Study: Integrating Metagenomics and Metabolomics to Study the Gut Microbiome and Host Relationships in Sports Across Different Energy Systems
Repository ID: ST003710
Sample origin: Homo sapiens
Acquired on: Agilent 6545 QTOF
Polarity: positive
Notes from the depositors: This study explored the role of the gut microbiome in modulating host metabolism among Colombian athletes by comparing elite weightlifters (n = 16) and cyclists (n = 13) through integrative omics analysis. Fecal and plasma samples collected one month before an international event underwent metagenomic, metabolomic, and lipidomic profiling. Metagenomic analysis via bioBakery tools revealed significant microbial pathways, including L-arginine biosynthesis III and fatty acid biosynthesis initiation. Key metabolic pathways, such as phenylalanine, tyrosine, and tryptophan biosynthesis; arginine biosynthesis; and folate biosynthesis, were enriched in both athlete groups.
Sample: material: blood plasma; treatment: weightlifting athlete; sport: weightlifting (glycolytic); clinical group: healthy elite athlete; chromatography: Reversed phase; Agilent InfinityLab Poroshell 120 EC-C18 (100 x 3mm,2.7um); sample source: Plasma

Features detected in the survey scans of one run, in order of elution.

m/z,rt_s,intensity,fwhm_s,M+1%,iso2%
106.086,523,4.0e3,7,-,-
426.322,523,3.1e3,4,-,-
954.268,523,1.8e3,11,89,-
954.380,523,1.7e3,8,-,-
1086.859,524,2.0e3,16,-,-
236.238,525,3.0e3,3,-,-
244.263,525,2.2e3,5,-,-
87.924,525,1.5e3,20,-,-
966.388,527,6.6e3,7,93,-
1087.763,527,3.2e3,7,-,-
1094.044,527,1.7e3,12,-,-
386.291,527,1.3e3,4,-,-
1091.685,527,1.2e3,5,-,-
1074.302,527,1.2e3,15,-,-
966.501,528,6.6e3,8,-,-
93.034,528,2.8e3,4,-,-
121.039,528,2.8e3,6,-,-
1093.928,528,2.3e3,8,70,-
245.079,528,1.1e3,6,-,-
1070.925,529,5.6e3,12,55,-
1087.372,529,4.9e3,8,-,-
1087.497,529,4.9e3,10,-,-
966.835,529,4.5e3,9,-,-
1087.242,529,4.3e3,11,-,-
966.275,529,2.8e3,7,221,-
1090.306,529,2.0e3,7,-,-
1088.185,529,2.0e3,14,-,-
1089.929,529,1.9e3,13,-,-
967.170,529,1.9e3,12,-,-
952.714,529,1.8e3,11,-,-
1094.054,529,1.8e3,6,77,-
952.160,529,1.7e3,13,-,-
1070.931,530,4.9e3,11,63,-
1071.806,530,3.7e3,10,-,-
1094.178,530,2.8e3,6,66,-
952.385,530,2.6e3,9,-,-
1071.238,530,2.1e3,11,-,-
1090.054,530,2.0e3,6,66,-
1071.360,530,1.9e3,7,73,-
1078.172,530,1.7e3,4,-,-
